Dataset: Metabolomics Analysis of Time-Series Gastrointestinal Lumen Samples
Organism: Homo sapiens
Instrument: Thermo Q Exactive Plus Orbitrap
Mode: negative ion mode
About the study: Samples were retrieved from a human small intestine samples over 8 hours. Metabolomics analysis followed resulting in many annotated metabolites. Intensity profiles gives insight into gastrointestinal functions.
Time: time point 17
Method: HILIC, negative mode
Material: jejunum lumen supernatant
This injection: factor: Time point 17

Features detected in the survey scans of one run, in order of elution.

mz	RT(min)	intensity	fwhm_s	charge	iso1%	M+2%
116.024	3.37	1.4e5	2	-	-	-
96.958	3.37	1.3e5	2	-	-	-
85.003	3.38	1.1e5	5	-	-	-
87.007	3.39	7.6e4	11	-	-	-
254.005	3.39	1.1e5	7	-	-	-
117.054	3.40	1.3e5	1	-	-	-
89.023	3.41	3.9e5	3	-	-	-
132.866	3.41	3.4e5	3	-	-	-
85.003	3.41	9.4e4	2	-	-	-
65.013	3.42	3.0e5	90	-	-	-
117.054	3.42	1.3e5	4	-	-	-
94.923	3.42	1.1e5	2	-	-	-
92.926	3.43	1.9e5	1	-	-	-
101.932	3.44	2.5e5	12	-	-	-
152.034	3.44	1.5e5	6	-	-	-
85.003	3.44	8.6e4	1	-	-	-
144.922	3.45	6.0e5	6	-	-	-
94.923	3.45	1.4e5	2	-	-	-
116.927	3.46	3.8e5	4	-	-	-
129.018	3.46	8.8e4	8	-	-	-
462.321	3.46	8.1e4	11	1	27	-
85.003	3.48	8.3e4	3	-	-	-
188.091	3.49	3.8e5	7	1	10	-
94.923	3.49	1.2e5	1	-	-	-
132.866	3.50	3.3e5	3	-	-	-
317.113	3.50	1.1e5	9	-	-	-
96.958	3.50	1.2e5	12	-	-	-
144.922	3.52	5.9e5	3	-	-	-
85.003	3.52	8.9e4	10	-	-	-
112.984	3.52	4.4e5	3	-	-	-
134.893	3.53	1.4e5	15	-	-	-
231.076	3.53	8.8e4	8	1	18	-
112.984	3.53	4.4e5	1	-	-	-
98.938	3.53	1.1e5	30	-	-	-
140.984	3.53	1.1e5	25	-	-	-
101.932	3.54	2.6e5	3	-	-	-
117.054	3.54	1.2e5	3	-	-	-
144.922	3.55	5.9e5	7	-	-	-
61.987	3.55	4.8e5	1	-	-	-
276.061	3.56	7.5e4	5	-	-	-
116.927	3.56	2.9e5	1	-	-	-
281.098	3.57	1.1e5	5	1	13	-
254.079	3.57	2.5e5	6	1	10	-
112.984	3.57	4.3e5	3	-	-	-
256.076	3.58	8.7e4	6	1	12	-
515.303	3.60	3.3e5	10	1	34	6
236.092	3.60	2.0e5	11	-	-	-
153.867	3.60	1.1e5	22	-	-	-
61.987	3.62	4.1e5	2	-	-	-
112.984	3.64	3.9e5	1	-	-	-
84.008	3.65	1.2e5	2	-	-	-
138.018	3.65	8.7e4	16	-	-	-
116.919	3.65	1.3e5	3	-	-	-
101.932	3.67	2.4e5	3	-	-	-
482.266	3.67	3.6e5	21	-	-	-
509.285	3.67	1.7e5	20	-	-	-
504.248	3.67	1.3e5	22	1	30	-
484.262	3.67	1.2e5	20	1	30	-
514.276	3.67	1.1e5	17	-	-	-
465.320	3.67	1.1e5	8	1	31	3
140.984	3.67	1.0e5	1	-	-	-
84.007	3.69	2.7e5	6	-	-	-
96.958	3.70	1.2e5	4	-	-	-
134.893	3.70	1.3e5	3	-	-	-
112.984	3.70	4.2e5	6	-	-	-
116.919	3.70	1.3e5	2	-	-	-
132.866	3.71	3.1e5	2	-	-	-
85.003	3.71	9.8e4	4	-	-	-
98.937	3.72	9.8e4	2	-	-	-
134.893	3.73	1.3e5	5	-	-	-
112.984	3.73	3.7e5	1	-	-	-
101.932	3.73	2.4e5	3	-	-	-
61.987	3.73	4.1e5	7	-	-	-
116.927	3.74	3.2e5	8	-	-	-
140.984	3.74	9.8e4	3	-	-	-
144.922	3.74	5.6e5	5	-	-	-
116.919	3.75	1.3e5	4	-	-	-
132.866	3.76	3.1e5	3	-	-	-
75.007	3.76	8.0e4	4	-	-	-
140.984	3.76	9.4e4	2	-	-	-
85.003	3.76	9.0e4	3	-	-	-
84.008	3.76	1.1e5	1	-	-	-
117.054	3.76	1.0e5	10	-	-	-
144.922	3.77	5.6e5	2	-	-	-
112.984	3.77	4.2e5	2	-	-	-
89.023	3.77	5.1e5	1	-	-	-
133.049	3.77	1.0e5	5	-	-	-
137.034	3.78	2.0e5	7	1	9	-
116.927	3.78	3.0e5	4	-	-	-
116.024	3.79	1.4e5	13	-	-	-
85.003	3.79	9.7e4	1	-	-	-
112.984	3.80	3.8e5	3	-	-	-
144.922	3.80	5.2e5	1	-	-	-
89.023	3.80	6.3e5	2	-	-	-
96.958	3.80	1.1e5	6	-	-	-
75.007	3.81	7.6e4	1	-	-	-
116.919	3.81	1.2e5	6	-	-	-
85.003	3.81	9.9e4	2	-	-	-
61.987	3.82	3.4e5	3	-	-	-
132.866	3.82	3.0e5	3	-	-	-
144.922	3.84	5.4e5	2	-	-	-
483.269	3.84	1.1e5	20	-	-	-
101.932	3.84	2.5e5	5	-	-	-
61.987	3.85	3.6e5	1	-	-	-
132.866	3.85	2.8e5	1	-	-	-
114.023	3.86	1.6e5	1	-	-	-
115.019	3.86	6.4e5	1	-	-	-
171.945	3.87	1.7e5	3	-	-	-
87.007	3.87	1.1e5	1	-	-	-
91.027	3.87	1.5e5	1	-	-	-
133.030	3.87	1.6e5	4	-	-	-
89.006	3.89	3.2e5	1	-	-	-
195.809	3.92	1.3e5	29	-	-	-
88.791	3.92	1.1e5	1	-	-	-
121.028	3.92	9.0e4	34	-	-	-
71.012	3.92	1.4e5	2	-	-	-
225.087	3.93	1.1e5	5	-	-	-
232.047	3.93	9.6e4	6	-	-	-
161.025	3.94	1.9e5	22	-	-	-
87.007	3.96	5.0e5	4	-	-	-
84.007	3.96	2.9e5	9	-	-	-
187.048	3.96	1.6e5	4	-	-	-
99.924	3.97	1.6e5	37	-	-	-
92.024	3.97	8.4e4	5	-	-	-
168.029	3.98	5.7e5	7	1	7	-
124.953	3.98	7.4e4	2	-	-	-
94.923	3.99	9.2e4	6	-	-	-
187.048	3.99	1.8e5	6	-	-	-
176.037	3.99	8.2e4	2	-	-	-
146.981	3.99	3.0e5	28	-	-	-
148.978	3.99	1.1e5	4	-	-	-
196.046	3.99	9.4e4	1	-	-	-
194.993	3.99	7.7e4	3	-	-	-
87.007	4.00	6.0e5	7	-	-	-
114.023	4.00	5.0e5	48	-	-	-
140.008	4.00	1.1e5	5	-	-	-
213.003	4.00	9.2e4	5	-	-	-
244.967	4.01	1.3e5	14	-	-	-
71.012	4.01	2.4e5	7	-	-	-
88.792	4.02	2.5e5	3	-	-	-
189.948	4.02	1.2e5	3	-	-	-
465.320	4.02	8.5e4	3	-	-	-
89.255	4.02	2.5e5	3	-	-	-
134.029	4.02	2.2e5	38	-	-	-
270.974	4.02	8.2e4	1	-	-	-
202.040	4.03	1.3e5	7	-	-	-
115.919	4.04	6.1e5	30	-	-	-
358.197	4.04	8.2e4	4	-	-	-
293.063	4.05	1.2e5	7	-	-	-
101.932	4.06	2.8e5	33	-	-	-
326.186	4.06	7.9e4	8	-	-	-
122.023	4.06	7.8e4	4	-	-	-
88.792	4.07	1.9e5	3	-	-	-
163.038	4.07	8.3e4	6	-	-	-
112.984	4.07	4.7e5	25	-	-	-
241.005	4.07	8.8e4	4	-	-	-
239.008	4.08	1.7e5	14	-	-	-
311.167	4.09	4.0e5	18	1	20	-
325.183	4.09	3.7e5	13	-	-	-
155.950	4.09	1.9e5	2	-	-	-
265.147	4.09	1.2e5	2	-	-	-
288.985	4.09	9.4e4	2	-	-	-
321.058	4.09	8.5e4	4	-	-	-
179.055	4.09	2.8e5	24	-	-	-
297.152	4.09	1.7e5	8	-	-	-
278.071	4.09	9.5e4	6	-	-	-
250.071	4.09	8.4e4	4	-	-	-
279.067	4.10	3.7e5	13	1	10	-
98.937	4.10	1.4e5	25	-	-	-
135.043	4.10	1.1e5	5	-	-	-
227.972	4.10	8.3e4	2	-	-	-
188.044	4.11	6.3e5	38	-	-	-
91.029	4.11	9.2e4	2	-	-	-
216.943	4.11	8.8e4	4	-	-	-
73.028	4.11	5.7e5	4	-	-	-
229.032	4.11	2.3e5	7	-	-	-
116.024	4.11	1.0e5	3	-	-	-
257.027	4.11	9.0e4	4	-	-	-
99.007	4.12	2.8e5	4	-	-	-
144.958	4.13	1.9e5	24	-	-	-
68.994	4.13	1.1e5	8	-	-	-
174.976	4.13	2.0e5	6	-	-	-
89.254	4.13	1.6e5	3	-	-	-
134.893	4.13	1.4e5	10	-	-	-
221.011	4.14	1.4e5	1	-	-	-
116.024	4.14	1.3e5	3	-	-	-
85.003	4.15	1.2e5	22	-	-	-
173.827	4.15	7.8e4	2	-	-	-
96.958	4.16	1.3e5	3	-	-	-
149.993	4.16	1.0e5	2	-	-	-
189.045	4.17	1.4e5	14	-	-	-
244.967	4.17	1.4e5	20	-	-	-
88.792	4.18	1.6e5	2	-	-	-
89.254	4.18	1.5e5	2	-	-	-
214.945	4.18	9.1e4	3	-	-	-
217.011	4.18	8.3e4	4	-	-	-
89.016	4.19	2.5e5	4	-	-	-
187.048	4.19	1.6e5	8	-	-	-
147.065	4.19	8.2e4	3	-	-	-
202.040	4.19	1.3e5	9	-	-	-
132.866	4.20	4.2e5	21	-	-	-
229.951	4.20	2.3e5	38	-	-	-
94.923	4.20	1.0e5	7	-	-	-
257.818	4.20	9.7e4	11	-	-	-
288.985	4.20	9.7e4	4	-	-	-
192.997	4.21	2.2e5	37	-	-	-
92.926	4.21	1.3e5	18	-	-	-
138.018	4.21	1.3e5	41	-	-	-
235.044	4.21	1.1e5	2	-	-	-
89.009	4.21	6.2e5	2	-	-	-
239.002	4.21	1.2e5	9	-	-	-
121.028	4.21	1.0e5	2	-	-	-
145.049	4.22	1.1e5	2	-	-	-
119.945	4.22	7.5e4	3	-	-	-
116.927	4.24	3.7e5	52	-	-	-
148.978	4.24	1.3e5	6	-	-	-
255.821	4.24	1.0e5	11	-	-	-
61.987	4.24	4.7e5	24	-	-	-
84.007	4.25	3.1e5	10	-	-	-
137.021	4.25	8.7e4	2	-	-	-
187.048	4.26	1.4e5	5	-	-	-
177.912	4.27	7.5e4	3	-	-	-
112.984	4.27	4.4e5	13	-	-	-
283.108	4.27	1.9e5	17	-	-	-
68.994	4.28	7.8e4	3	-	-	-
227.935	4.29	9.3e4	15	-	-	-
89.037	4.30	4.9e5	2	-	-	-
240.977	4.30	1.1e5	2	-	-	-
240.079	4.30	9.3e4	6	-	-	-
116.024	4.31	1.0e5	2	-	-	-
61.987	4.32	5.2e5	6	-	-	-
87.007	4.32	4.1e5	5	-	-	-
157.010	4.32	2.8e5	45	-	-	-
187.048	4.32	1.6e5	4	-	-	-
232.047	4.32	1.1e5	18	-	-	-
75.007	4.32	1.1e5	13	-	-	-
96.959	4.32	9.7e4	5	-	-	-
247.062	4.33	7.1e5	7	1	9	-
175.040	4.33	1.3e5	7	-	-	-
135.025	4.33	6.8e5	12	-	-	-
185.021	4.33	4.9e5	7	-	-	-
195.050	4.33	1.4e5	6	-	-	-
116.024	4.33	1.1e5	2	-	-	-
149.044	4.34	3.2e5	5	-	-	-
71.012	4.34	2.9e5	26	-	-	-
113.023	4.34	1.8e5	7	-	-	-
131.033	4.34	1.8e5	6	-	-	-
101.023	4.34	1.0e5	8	-	-	-
187.018	4.35	1.5e5	7	-	-	-
85.028	4.35	7.4e4	6	-	-	-
187.048	4.36	1.4e5	3	-	-	-
246.066	4.37	2.1e5	6	-	-	-
292.103	4.37	1.1e5	4	-	-	-
238.048	4.37	9.2e4	4	-	-	-
202.071	4.37	9.1e4	4	-	-	-
116.024	4.37	1.1e5	2	-	-	-
540.251	4.37	8.7e4	4	-	-	-
259.129	4.38	8.3e4	5	-	-	-
89.018	4.38	3.4e5	3	-	-	-
197.030	4.39	8.5e4	5	-	-	-
61.987	4.39	5.0e5	7	-	-	-
132.866	4.40	5.8e5	12	-	-	-
232.931	4.40	8.3e4	9	-	-	-
188.919	4.42	1.0e5	16	-	-	-
187.048	4.42	1.3e5	6	-	-	-
243.076	4.42	2.0e5	6	-	-	-
195.809	4.44	2.3e5	15	-	-	-
186.921	4.44	1.5e5	19	-	-	-
116.024	4.45	1.0e5	4	-	-	-
132.866	4.46	6.1e5	3	-	-	-
511.301	4.46	1.5e5	7	-	-	-
546.323	4.46	9.9e4	7	1	24	-
233.043	4.46	2.1e5	54	-	-	-
484.282	4.46	2.1e5	7	-	-	-
179.033	4.47	8.2e4	7	-	-	-
91.027	4.47	5.8e5	1	-	-	-
199.804	4.48	1.4e5	11	-	-	-
187.048	4.48	1.1e5	4	-	-	-
87.007	4.49	3.2e5	15	-	-	-
132.866	4.49	6.3e5	1	-	-	-
136.861	4.49	2.1e5	22	-	-	-
197.806	4.49	2.8e5	11	-	-	-
196.048	4.49	1.3e5	4	-	-	-
381.984	4.49	1.2e5	4	-	-	-
187.048	4.49	9.6e4	5	-	-	-
258.047	4.49	9.0e4	3	-	-	-
140.985	4.50	9.1e4	12	-	-	-
132.866	4.50	4.9e5	2	-	-	-
391.111	4.50	2.0e5	3	-	-	-
80.915	4.50	3.1e5	1	-	-	-
238.076	4.50	1.9e5	6	-	-	-
307.065	4.50	8.1e4	1	-	-	-
78.917	4.51	5.0e5	1	-	-	-
213.783	4.51	1.7e5	2	-	-	-
644.365	4.51	1.4e5	4	1	40	-
89.255	4.51	9.3e4	4	-	-	-
88.792	4.51	9.0e4	3	-	-	-
215.780	4.51	8.9e4	2	-	-	-
178.814	4.52	4.4e5	2	-	-	-
176.816	4.52	2.4e5	2	-	-	-
180.811	4.52	1.7e5	3	-	-	-
241.757	4.52	1.0e5	3	-	-	-
211.785	4.52	8.1e4	2	-	-	-
257.733	4.52	2.3e5	3	-	-	-
259.730	4.52	2.0e5	3	-	-	-
255.735	4.52	1.2e5	2	-	-	-
243.754	4.52	9.5e4	2	-	-	-
261.728	4.52	7.9e4	2	-	-	-
276.975	4.53	4.7e5	4	-	-	-
285.707	4.53	1.3e5	8	-	-	-
274.978	4.54	4.6e5	4	-	-	-
160.841	4.54	3.4e5	2	-	-	-
528.231	4.55	7.1e5	4	1	28	97
91.027	4.55	3.6e5	3	-	-	-
116.024	4.56	1.0e5	9	-	-	-
301.769	4.56	8.6e4	8	-	-	-
182.823	4.57	6.5e5	5	-	-	-
205.899	4.57	5.0e5	4	-	-	-
178.843	4.57	5.0e5	4	-	-	-
180.841	4.57	4.8e5	5	-	-	-
207.897	4.57	2.7e5	4	-	-	-
203.901	4.57	2.5e5	5	-	-	-
375.603	4.57	1.8e5	4	-	-	-
177.868	4.57	1.7e5	3	-	-	-
373.605	4.57	1.3e5	4	-	-	-
218.895	4.57	1.3e5	5	-	-	-
124.923	4.57	1.1e5	4	-	-	-
377.601	4.57	1.0e5	4	-	-	-
389.667	4.57	9.5e4	4	-	-	-
457.865	4.57	8.6e4	4	-	-	-
307.676	4.57	8.4e4	5	-	-	-
220.766	4.58	5.8e5	7	-	-	-
162.839	4.58	4.6e5	4	-	-	-
184.821	4.58	3.0e5	5	-	-	-
265.851	4.58	2.3e5	6	-	-	-
267.849	4.58	2.2e5	6	-	-	-
294.687	4.58	1.9e5	4	-	-	-
126.921	4.58	1.2e5	5	-	-	-
330.884	4.58	1.1e5	4	-	-	-
455.867	4.58	7.9e4	4	-	-	-
175.870	4.58	7.9e4	3	-	-	-
158.843	4.58	4.5e5	4	-	-	-
305.678	4.58	4.5e5	6	-	-	-
180.825	4.58	3.7e5	5	-	-	-
296.686	4.58	2.3e5	5	-	-	-
298.684	4.58	1.2e5	4	-	-	-
332.882	4.58	1.2e5	4	-	-	-
233.931	4.58	1.0e5	4	-	-	-
301.682	4.59	5.9e5	6	-	-	-
226.760	4.59	2.7e5	7	-	-	-
299.684	4.59	2.1e5	6	-	-	-
275.057	4.59	1.7e5	5	-	-	-
190.931	4.59	1.1e5	8	-	-	-
252.736	4.59	7.5e4	3	-	-	-
177.039	4.60	2.9e5	5	-	-	-
159.029	4.60	2.2e5	5	-	-	-
272.943	4.60	2.2e5	5	-	-	-
331.654	4.60	1.7e5	6	-	-	-
329.656	4.60	1.3e5	6	-	-	-
287.704	4.60	1.3e5	4	-	-	-
192.929	4.60	1.1e5	8	-	-	-
250.738	4.60	8.7e4	6	-	-	-
223.045	4.61	3.8e5	5	-	-	-
270.945	4.61	2.5e5	5	-	-	-
129.018	4.61	2.1e5	5	-	-	-
492.331	4.62	8.2e4	9	1	29	-
267.071	4.62	4.7e5	5	1	12	-
259.730	4.62	2.2e5	4	-	-	-
243.754	4.62	1.0e5	3	-	-	-
261.728	4.62	8.3e4	4	-	-	-
257.733	4.63	2.3e5	4	-	-	-
241.757	4.63	1.4e5	4	-	-	-
255.735	4.63	8.7e4	4	-	-	-
96.958	4.63	7.7e4	12	-	-	-
206.788	4.63	7.6e4	3	-	-	-
213.016	4.64	2.7e5	5	-	-	-
132.866	4.65	3.3e5	2	-	-	-
180.811	4.65	2.9e5	5	-	-	-
178.814	4.65	5.9e5	6	-	-	-
176.816	4.65	3.7e5	6	-	-	-
213.783	4.65	1.5e5	4	-	-	-
215.780	4.65	1.2e5	3	-	-	-
88.792	4.65	8.3e4	5	-	-	-
211.785	4.66	7.3e4	5	-	-	-
137.034	4.67	2.8e5	4	1	12	-
353.087	4.67	7.4e4	8	-	-	-
134.029	4.68	1.9e5	8	-	-	-
187.048	4.68	9.9e4	10	-	-	-
221.902	4.68	9.6e4	7	-	-	-
112.984	4.68	4.2e5	19	-	-	-
89.254	4.68	7.7e4	5	-	-	-
465.320	4.69	1.6e5	15	-	-	-
243.991	4.69	1.5e5	6	-	-	-
114.023	4.69	4.7e5	2	-	-	-
91.027	4.69	3.9e5	2	-	-	-
137.021	4.69	1.0e5	8	-	-	-
174.000	4.69	8.4e4	6	-	-	-
235.044	4.69	7.7e4	7	-	-	-
242.052	4.70	4.0e5	5	1	8	-
213.003	4.70	1.0e5	6	-	-	-
